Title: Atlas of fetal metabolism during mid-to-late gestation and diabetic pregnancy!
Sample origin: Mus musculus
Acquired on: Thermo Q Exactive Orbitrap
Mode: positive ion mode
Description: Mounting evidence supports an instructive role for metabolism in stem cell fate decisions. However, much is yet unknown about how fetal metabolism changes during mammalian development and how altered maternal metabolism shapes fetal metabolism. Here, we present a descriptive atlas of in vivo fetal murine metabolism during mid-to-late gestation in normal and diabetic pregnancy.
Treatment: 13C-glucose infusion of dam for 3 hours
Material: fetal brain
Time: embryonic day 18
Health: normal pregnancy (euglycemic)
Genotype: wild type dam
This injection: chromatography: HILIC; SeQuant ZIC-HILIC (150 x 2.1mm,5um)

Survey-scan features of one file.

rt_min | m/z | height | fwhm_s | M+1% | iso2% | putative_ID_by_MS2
7.38 | 126.0220 | 7.5e7 | 25 | 2 | 5 |
7.38 | 132.1172 | 1.1e7 | 28 | 5 | - |
7.38 | 132.0817 | 6.8e6 | 31 | - | - |
7.38 | 132.0804 | 6.4e6 | 31 | - | - |
7.38 | 132.0379 | 5.4e6 | 22 | 10 | - |
7.38 | 143.0482 | 5.4e6 | 22 | - | - |
7.38 | 132.0848 | 2.2e6 | 22 | - | - |
7.38 | 132.0987 | 2.0e6 | 19 | - | - |
7.38 | 108.0116 | 1.8e6 | 31 | - | - |
7.38 | 501.0647 | 1.6e6 | 19 | - | - |
7.38 | 626.0795 | 9.9e5 | 19 | 20 | 22 |
7.38 | 167.0481 | 4.1e5 | 28 | - | - |
7.43 | 114.0663 | 1.9e6 | 40 | - | - |
7.43 | 110.0271 | 1.1e6 | 12 | - | - |
7.43 | 132.1009 | 8.3e5 | 13 | - | - |
7.43 | 125.9842 | 7.9e5 | 13 | - | - |
7.43 | 522.1190 | 4.3e5 | 25 | 33 | - |
7.43 | 87.0789 | 4.3e5 | 28 | - | - |
7.43 | 126.0606 | 4.3e5 | 22 | - | - |
7.43 | 217.1289 | 3.8e5 | 22 | - | - |
7.48 | 132.0639 | 1.0e6 | 10 | - | - |
7.48 | 278.1453 | 5.9e5 | 19 | - | - |
7.48 | 147.0692 | 5.2e5 | 16 | - | - |
7.48 | 272.0903 | 5.0e5 | 19 | - | - |
7.48 | 235.0412 | 3.7e5 | 19 | - | - |
7.48 | 789.1294 | 3.2e5 | 22 | - | - |
7.48 | 129.0657 | 2.4e5 | 22 | - | - |
7.54 | 150.0861 | 4.8e6 | 16 | - | - |
7.54 | 664.1147 | 2.7e6 | 22 | 30 | 9 |
7.54 | 348.0693 | 2.0e6 | 25 | 12 | - |
7.54 | 132.0628 | 2.0e6 | 31 | - | - |
7.54 | 110.0272 | 1.6e6 | 16 | - | - |
7.54 | 147.1244 | 9.0e5 | 16 | - | - |
7.54 | 230.0952 | 3.7e5 | 31 | - | - |
7.59 | 147.0761 | 1.1e8 | 22 | 18 | 16 |
7.59 | 130.0500 | 1.4e7 | 22 | - | - |
7.59 | 131.0533 | 2.9e6 | 25 | - | - |
7.59 | 332.5609 | 1.5e6 | 22 | 30 | - |
7.59 | 151.0896 | 1.1e6 | 22 | - | - |
7.59 | 148.0733 | 9.0e5 | 25 | - | - |
7.59 | 293.1446 | 5.9e5 | 16 | - | - |
7.59 | 84.0448 | 4.5e5 | 18 | - | - |
7.59 | 152.0928 | 3.4e5 | 12 | - | - |
7.59 | 101.0712 | 3.1e5 | 25 | - | - |
7.59 | 126.0071 | 2.4e5 | 12 | - | - |
7.59 | 294.1482 | 2.1e5 | 16 | - | - |
7.59 | 123.0555 | 2.1e5 | 28 | - | - |
7.64 | 133.0605 | 2.5e6 | 22 | 12 | 4 |
7.64 | 132.0914 | 2.0e6 | 12 | - | - |
7.64 | 146.0922 | 1.4e6 | 22 | - | - |
7.64 | 147.0286 | 1.1e6 | 22 | 18 | 14 |
7.64 | 147.0561 | 8.9e5 | 12 | - | - |
7.64 | 147.0946 | 6.7e5 | 19 | 16 | - |
7.64 | 147.1226 | 5.8e5 | 31 | - | - |
7.64 | 278.1241 | 5.3e5 | 18 | 15 | - |
7.64 | 147.0810 | 3.8e5 | 25 | - | - |
7.64 | 160.1077 | 3.3e5 | 16 | - | - |
7.64 | 177.0389 | 2.3e5 | 19 | - | - |
7.64 | 295.1515 | 2.2e5 | 19 | - | - |
7.64 | 147.0628 | 2.1e5 | 12 | - | - |
7.64 | 147.0871 | 2.1e5 | 12 | - | - |
7.69 | 104.0708 | 1.9e7 | 9 | - | - |
7.69 | 148.0601 | 8.5e5 | 9 | - | - |
7.69 | 147.1015 | 2.3e5 | 16 | - | - |
7.69 | 106.0496 | 2.2e5 | 9 | - | - |
7.74 | 105.0742 | 7.2e6 | 9 | 12 | 27 |
7.74 | 87.0445 | 2.2e6 | 9 | - | - |
7.74 | 446.1856 | 9.8e5 | 18 | 22 | - | C16H32NO13+
7.74 | 89.0511 | 2.9e5 | 9 | - | - |
7.74 | 433.1047 | 2.6e5 | 18 | - | - |
7.80 | 308.0903 | 1.5e7 | 21 | 11 | 4 |
7.80 | 104.0986 | 4.6e5 | 12 | - | - |
7.80 | 104.0753 | 2.7e5 | 15 | - | - |
7.85 | 104.0709 | 6.2e7 | 21 | 0 | - |
7.85 | 105.0742 | 1.2e7 | 15 | - | - |
7.85 | 150.0669 | 4.0e6 | 9 | 6 | 3 |
7.85 | 87.0445 | 3.5e6 | 15 | - | - |
7.85 | 86.0605 | 2.9e6 | 18 | - | - |
7.85 | 190.0706 | 6.5e5 | 21 | 10 | 12 |
7.85 | 88.0479 | 6.2e5 | 21 | - | - |
7.85 | 87.0639 | 5.4e5 | 21 | - | - |
7.85 | 89.0512 | 4.6e5 | 15 | - | - |
7.85 | 88.0672 | 4.6e5 | 21 | - | - |
7.85 | 207.1337 | 2.7e5 | 15 | - | - |
7.85 | 227.1133 | 2.3e5 | 18 | - | - |
7.89 | 315.1576 | 1.6e6 | 24 | 23 | 15 |
7.89 | 491.1560 | 9.5e5 | 21 | 24 | - |
7.89 | 104.0824 | 6.8e5 | 21 | - | - |
7.89 | 104.0435 | 5.3e5 | 12 | - | - |
7.89 | 288.0742 | 4.8e5 | 27 | 23 | - |
7.89 | 104.0746 | 4.1e5 | 18 | - | - |
7.89 | 184.1087 | 3.8e5 | 37 | - | - |
7.89 | 104.0566 | 2.3e5 | 18 | - | - |
7.89 | 523.1459 | 2.3e5 | 15 | 21 | - |
7.94 | 216.0628 | 7.3e6 | 21 | 5 | 1 |
7.94 | 184.0439 | 1.8e6 | 21 | - | - |
7.94 | 106.0501 | 1.4e6 | 24 | 9 | - |
7.94 | 184.0542 | 5.4e5 | 18 | - | - |
7.94 | 184.0889 | 4.8e5 | 21 | - | - |
7.94 | 198.0524 | 2.3e5 | 21 | - | - |
7.99 | 184.1404 | 3.3e6 | 15 | 6 | - |
7.99 | 184.1024 | 2.5e6 | 24 | - | - |
7.99 | 184.0817 | 2.3e6 | 19 | - | - |
7.99 | 184.0089 | 1.9e6 | 24 | 11 | - |
7.99 | 399.1282 | 1.9e6 | 18 | 11 | - |
7.99 | 184.0039 | 1.1e6 | 22 | 18 | - |
7.99 | 184.0841 | 8.0e5 | 22 | - | - |
7.99 | 184.0866 | 5.1e5 | 33 | - | - |
7.99 | 104.0602 | 3.6e5 | 27 | - | - |
7.99 | 148.1089 | 3.5e5 | 15 | - | - |
7.99 | 148.0666 | 2.3e5 | 15 | - | - |
8.04 | 184.0730 | 3.9e8 | 24 | 6 | 1 | C5H15NO4P+
8.04 | 148.0602 | 3.9e7 | 24 | - | - | glutamic acid, C5H9NO4 [M+H]+
8.04 | 367.1386 | 2.9e7 | 18 | 11 | 2 | C10H29N2O8P2+
8.04 | 149.0637 | 1.2e7 | 24 | - | - |
8.04 | 150.0670 | 1.0e7 | 22 | - | - |
8.04 | 151.0703 | 2.7e6 | 21 | - | - |
8.04 | 76.0399 | 1.0e6 | 18 | - | - |
8.04 | 395.1603 | 8.7e5 | 25 | 13 | - |
8.04 | 152.0737 | 7.3e5 | 21 | 19 | - |
8.04 | 427.1052 | 5.2e5 | 22 | 17 | - |
8.04 | 98.9839 | 3.3e5 | 18 | - | - |
8.04 | 102.0553 | 3.2e5 | 24 | - | - |
8.04 | 124.9995 | 3.1e5 | 27 | - | - |
8.04 | 339.1071 | 2.9e5 | 18 | - | - |
8.09 | 184.0698 | 5.1e6 | 27 | 23 | 1 |
8.09 | 105.0742 | 4.2e6 | 18 | - | - |
8.09 | 184.0465 | 3.6e6 | 19 | 5 | - |
8.09 | 184.0068 | 3.1e6 | 30 | 6 | - |
8.09 | 184.0804 | 1.1e6 | 33 | - | - |
8.09 | 184.1066 | 8.7e5 | 21 | - | - |
8.09 | 148.0122 | 3.4e5 | 18 | - | - |
8.09 | 136.0510 | 2.5e5 | 12 | - | - |
8.14 | 399.1434 | 2.2e6 | 28 | 17 | 4 | S-adenosyl-L-methionine, C15H22N6O5S [M+H]+
8.14 | 184.1374 | 1.7e6 | 22 | 6 | - |
8.14 | 162.0759 | 1.2e6 | 13 | 7 | 14 |
8.14 | 87.0446 | 6.9e5 | 13 | - | - |
8.14 | 301.1264 | 5.3e5 | 19 | - | - |
8.14 | 359.1679 | 3.7e5 | 19 | - | - |
8.14 | 148.0395 | 2.3e5 | 33 | - | - |
8.20 | 176.0552 | 2.4e7 | 22 | 8 | 2 |
8.20 | 176.1028 | 6.7e6 | 22 | 15 | 3 |
8.20 | 118.0612 | 6.6e6 | 22 | 4 | - |
8.20 | 158.0446 | 2.8e6 | 22 | 6 | - |
8.20 | 262.0501 | 2.7e6 | 43 | - | - |
8.20 | 159.0762 | 9.6e5 | 22 | 12 | - |
8.20 | 206.0551 | 6.1e5 | 31 | - | - |
8.20 | 381.1024 | 4.8e5 | 19 | 15 | - |
8.20 | 279.1181 | 2.3e5 | 22 | - | - |
8.20 | 137.0546 | 2.2e5 | 12 | - | - |
8.25 | 134.0447 | 7.9e6 | 22 | 18 | 10 |
8.25 | 198.0369 | 5.1e5 | 22 | - | - |
8.25 | 116.0344 | 2.1e5 | 19 | - | - |
8.35 | 173.0209 | 1.3e6 | 19 | 10 | 5 |
8.35 | 489.1136 | 1.2e6 | 19 | 15 | - | Citicoline, C14H26N4O11P2 [M+H]+
8.35 | 245.1126 | 3.8e5 | 22 | 18 | 9 |
8.35 | 245.0605 | 2.3e5 | 19 | - | - |
8.46 | 276.1184 | 4.5e5 | 19 | 26 | 22 |
8.51 | 212.0430 | 7.9e6 | 16 | 4 | 1 |
8.51 | 423.0781 | 4.2e5 | 13 | - | - |
8.51 | 639.0714 | 2.9e5 | 16 | 19 | - |
8.51 | 395.1083 | 2.5e5 | 16 | - | - |
8.51 | 325.0424 | 2.5e5 | 19 | 14 | - |
8.56 | 428.0358 | 4.4e6 | 19 | 12 | 4 |
8.56 | 192.0322 | 3.0e6 | 22 | 13 | 5 |
8.56 | 608.0876 | 1.2e6 | 19 | 26 | 12 |
8.56 | 231.0972 | 9.5e5 | 19 | 12 | - |
8.56 | 625.1142 | 5.4e5 | 19 | 27 | 14 |
8.56 | 195.0424 | 4.3e5 | 22 | - | - |
8.56 | 423.1300 | 3.2e5 | 16 | 9 | - |
8.56 | 204.0864 | 3.1e5 | 19 | 13 | - |
8.56 | 109.0763 | 2.7e5 | 25 | 16 | - |
8.61 | 126.1026 | 1.5e6 | 25 | 7 | - | C6H12N3+
8.61 | 191.0660 | 2.8e5 | 16 | 8 | - |
8.67 | 353.0613 | 6.1e5 | 16 | - | - |
8.67 | 569.0547 | 2.9e5 | 19 | 17 | - |
8.72 | 400.1444 | 3.1e5 | 31 | 15 | - |
8.72 | 141.9808 | 2.1e5 | 28 | - | - |
8.77 | 325.0917 | 3.0e5 | 22 | 9 | - |
8.82 | 142.0263 | 2.1e7 | 28 | 0 | 1 |
8.82 | 283.0449 | 3.6e6 | 25 | 5 | 1 | C4H17N2O8P2+
8.82 | 424.0636 | 1.6e6 | 22 | 7 | 3 |
8.82 | 565.0827 | 7.0e5 | 19 | 11 | 3 |
8.82 | 143.0296 | 4.9e5 | 28 | - | - |
8.82 | 706.1022 | 3.4e5 | 12 | 12 | - |
8.82 | 164.0081 | 2.8e5 | 41 | - | - |
8.88 | 156.0766 | 3.7e6 | 69 | 7 | 1 | C6H9N3O2 [M+H]+
8.93 | 353.1134 | 1.0e6 | 25 | 9 | 4 |
8.93 | 234.0767 | 5.1e5 | 19 | 7 | 4 |
8.93 | 276.1550 | 3.7e5 | 15 | 13 | - |
8.98 | 223.0743 | 2.8e6 | 19 | 10 | 5 |
8.98 | 268.1022 | 6.9e5 | 15 | 10 | - | C9H18NO8+
8.98 | 338.0756 | 4.1e5 | 19 | 9 | - |
9.03 | 219.0262 | 5.9e5 | 22 | 7 | 8 |
9.03 | 310.0862 | 2.9e5 | 31 | 12 | - |
9.03 | 324.0584 | 2.6e5 | 22 | 13 | - |
9.08 | 203.0523 | 1.0e7 | 19 | 7 | 1 |
9.08 | 244.0788 | 2.6e6 | 22 | 9 | 1 |
9.08 | 383.1151 | 1.6e6 | 19 | 14 | 3 |
9.08 | 171.1126 | 1.5e6 | 41 | 9 | - | C8H15N2O2+
